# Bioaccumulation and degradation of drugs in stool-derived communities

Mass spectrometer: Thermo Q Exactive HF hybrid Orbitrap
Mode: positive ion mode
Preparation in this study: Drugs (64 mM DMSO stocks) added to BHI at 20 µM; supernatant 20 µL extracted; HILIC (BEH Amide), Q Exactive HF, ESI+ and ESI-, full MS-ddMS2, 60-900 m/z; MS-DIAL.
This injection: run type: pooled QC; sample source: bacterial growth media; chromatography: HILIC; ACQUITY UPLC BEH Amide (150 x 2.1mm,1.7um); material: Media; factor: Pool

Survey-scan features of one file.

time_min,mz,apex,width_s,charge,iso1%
0.34,72.081,3.6e6,4,-,-
0.34,464.723,2.9e6,1,1,19
0.34,142.962,2.9e6,2,1,11
0.34,235.913,2.8e6,1,-,-
0.34,233.915,2.7e6,1,-,-
0.34,140.962,2.4e6,1,-,-
0.34,97.515,2.1e6,1,-,-
0.34,142.959,1.8e6,2,1,18
0.34,286.892,1.7e6,2,-,-
0.34,144.138,1.6e6,1,-,-
0.34,145.979,1.6e6,1,-,-
0.34,366.798,1.4e6,1,-,-
0.34,145.954,1.4e6,2,-,-
0.34,88.076,1.3e6,2,-,-
0.34,131.962,1.2e6,1,-,-
0.34,87.004,1.1e6,1,-,-
0.34,128.951,1.1e6,3,-,-
0.34,212.074,1.0e6,1,-,-
0.34,291.885,1.0e6,2,-,-
0.34,100.932,9.3e5,2,-,-
0.34,462.727,8.6e5,1,-,-
0.34,95.974,8.0e5,2,-,-
0.34,147.977,7.6e5,1,-,-
0.34,141.965,7.5e5,2,-,-
0.34,98.962,5.7e5,2,-,-
0.34,368.794,5.5e5,2,-,-
0.34,114.964,5.0e5,2,-,-
0.34,146.948,4.6e5,1,-,-
0.34,147.014,4.2e5,1,-,-
0.34,141.990,4.0e5,1,-,-
0.34,158.118,3.8e5,2,-,-
0.34,285.894,4.2e6,2,-,-
0.34,143.959,3.2e6,2,-,-
0.34,326.920,2.9e6,2,-,-
0.34,336.803,2.8e6,1,-,-
0.34,223.988,2.6e6,7,-,-
0.34,303.904,1.9e6,1,-,-
0.34,364.798,1.7e6,2,-,-
0.34,72.938,1.6e6,2,-,-
0.34,111.969,1.3e6,2,-,-
0.34,180.159,1.2e6,5,-,-
0.34,407.825,1.2e6,2,-,-
0.34,142.991,1.1e6,4,-,-
0.34,300.920,1.1e6,1,-,-
0.34,409.819,9.6e5,1,-,-
0.34,116.972,8.3e5,1,-,-
0.34,125.972,6.9e5,2,-,-
0.34,171.149,6.8e5,2,-,-
0.34,400.846,6.6e5,1,-,-
0.34,130.967,6.3e5,2,-,-
0.34,108.518,6.1e5,1,-,-
0.34,163.965,5.5e5,1,-,-
0.34,304.903,5.4e5,1,-,-
0.34,377.829,5.0e5,1,-,-
0.34,309.895,4.8e5,1,-,-
0.34,114.957,4.4e5,1,-,-
0.34,210.058,3.9e5,2,-,-
0.34,130.050,3.9e5,1,-,-
0.34,135.102,3.7e5,1,-,-
0.34,160.970,3.6e5,1,-,-
0.34,70.066,3.5e5,1,-,-
0.34,112.956,3.3e5,1,-,-
0.35,139.988,5.0e6,6,-,-
0.35,200.996,3.2e6,12,-,-
0.35,548.504,3.1e6,1,-,-
0.35,576.535,1.6e6,1,-,-
0.35,405.824,1.3e6,2,-,-
0.35,125.071,1.2e6,3,-,-
0.35,327.918,1.0e6,2,-,-
0.35,107.071,9.3e5,13,-,-
0.35,61.040,8.8e5,3,-,-
0.35,332.911,8.7e5,2,-,-
0.35,188.979,7.8e5,4,-,-
0.35,120.081,5.7e5,2,-,-
0.35,177.980,5.6e5,2,-,-
0.35,86.060,4.9e5,2,-,-
0.36,680.481,4.6e6,2,1,43
0.36,692.346,2.6e6,1,1,44
0.36,181.988,2.5e6,7,-,-
0.36,708.512,2.4e6,2,1,57
0.36,536.166,2.2e6,2,-,-
0.36,141.983,2.2e6,5,-,-
0.36,166.098,1.3e6,3,-,-
0.36,201.991,7.0e5,2,-,-
0.36,610.184,6.4e5,1,-,-
0.36,433.819,6.3e5,2,-,-
0.36,207.124,4.4e5,1,-,-
0.36,313.929,4.1e5,2,-,-
0.36,130.086,3.6e5,2,-,-
0.36,663.454,2.5e6,2,1,51
0.36,412.415,1.2e6,2,-,-
0.36,226.012,9.8e5,7,-,-
0.36,116.071,8.7e5,4,-,-
0.36,116.144,7.2e5,3,-,-
0.36,133.105,6.0e5,4,-,-
0.36,449.814,5.5e5,2,-,-
0.36,89.060,5.3e5,2,-,-
0.37,311.295,3.0e6,2,-,-
0.37,384.347,2.1e6,2,-,-
0.37,328.321,1.9e6,2,-,-
0.37,356.316,1.6e6,2,-,-
0.37,339.290,1.6e6,2,-,-
0.37,351.326,9.4e5,2,-,-
0.37,137.000,6.6e5,2,-,-
0.37,129.959,6.0e5,4,-,-
0.38,255.196,4.8e6,2,-,-
0.38,390.249,4.0e6,2,-,-
0.38,297.243,3.7e6,2,-,-
0.38,605.392,2.9e6,2,-,-
0.38,300.253,2.9e6,2,-,-
0.38,342.300,2.8e6,1,-,-
0.38,272.222,2.6e6,2,-,-
0.38,374.254,2.4e6,3,-,-
0.38,244.227,2.3e6,2,-,-
0.38,314.269,2.2e6,2,-,-
0.38,309.279,1.4e6,2,-,-
0.38,302.233,1.3e6,3,-,-
0.38,328.248,1.3e6,2,-,-
0.38,400.342,1.2e6,2,-,-
0.38,356.279,1.2e6,2,-,-
0.38,414.322,1.1e6,2,-,-
0.38,402.358,9.8e5,2,-,-
0.38,442.389,9.7e5,2,-,-
0.38,458.384,9.3e5,2,-,-
0.38,456.405,9.1e5,2,-,-
0.38,344.280,8.5e5,2,-,-
0.38,444.405,8.3e5,2,-,-
0.38,325.274,8.1e5,2,-,-
0.38,386.327,7.8e5,2,-,-
0.38,151.148,6.6e5,2,-,-
0.38,569.406,4.9e6,2,-,-
0.38,330.228,4.2e6,2,-,-
0.38,258.170,4.2e6,2,-,-
0.38,213.149,4.1e6,2,-,-
0.38,316.212,4.1e6,3,1,18
0.38,418.244,4.1e6,3,-,-
0.38,246.134,4.0e6,2,-,-
0.38,300.181,3.9e6,2,-,-
0.38,316.175,3.7e6,4,-,-
0.38,272.186,3.6e6,2,-,-
0.38,274.201,3.5e6,2,-,-
0.38,404.264,3.3e6,3,-,-
0.38,344.207,3.3e6,2,-,-
0.38,360.202,3.3e6,4,-,-
0.38,402.249,3.1e6,3,-,-
0.38,248.149,2.9e6,4,-,-
0.38,351.235,2.8e6,2,-,-
0.38,358.222,2.7e6,3,-,-
0.38,258.207,2.6e6,2,-,-
0.38,286.201,2.3e6,2,-,-
0.38,372.311,2.3e6,2,-,-
0.38,232.154,2.1e6,1,-,-
0.38,344.243,2.1e6,3,-,-
0.38,388.269,2.1e6,2,-,-
0.38,374.290,2.0e6,2,-,-
0.38,267.232,1.9e6,2,-,-
0.38,316.248,1.8e6,2,-,-
0.38,223.169,1.8e6,3,-,-
0.38,328.212,1.7e6,2,-,-
0.38,448.291,1.7e6,2,-,-
0.38,476.286,1.7e6,5,-,-
0.38,414.358,1.7e6,2,-,-
0.38,416.337,1.6e6,2,-,-
0.38,295.227,1.6e6,3,-,-
0.38,402.285,1.6e6,3,-,-
0.38,460.291,1.6e6,2,-,-
0.38,372.238,1.5e6,2,-,-
0.38,372.274,1.5e6,2,-,-
0.38,358.295,1.5e6,2,-,-
0.38,185.154,1.4e6,2,-,-
0.38,237.185,1.4e6,2,-,-
0.38,229.107,1.4e6,2,-,-
0.38,446.275,1.4e6,3,-,-
0.38,297.206,1.4e6,4,-,-
0.38,430.316,1.3e6,2,-,-
0.38,358.259,1.3e6,2,-,-
0.38,241.180,1.3e6,2,-,-
0.38,386.290,1.3e6,3,-,-
0.38,167.143,1.3e6,2,-,-
0.38,283.227,1.3e6,2,-,-
0.38,369.228,1.3e6,5,-,-
0.38,388.306,1.2e6,2,-,-
0.38,400.269,1.1e6,2,-,-
0.38,430.280,1.1e6,2,-,-
0.38,353.233,1.0e6,5,-,-
0.38,337.274,1.0e6,2,-,-
0.38,432.296,1.0e6,3,-,-
0.38,305.179,1.0e6,5,-,-
0.38,207.138,9.8e5,5,-,-
0.38,400.233,9.5e5,2,-,-
0.38,400.306,9.4e5,2,-,-
0.38,265.216,9.3e5,2,-,-
0.38,444.296,9.1e5,2,-,-
0.38,360.275,8.9e5,3,-,-
0.38,446.311,8.9e5,2,-,-
0.38,339.253,8.8e5,2,-,-
0.38,390.285,8.3e5,2,-,-
0.38,416.301,8.3e5,3,-,-
0.38,323.258,7.3e5,2,-,-
0.38,548.305,6.8e5,2,-,-
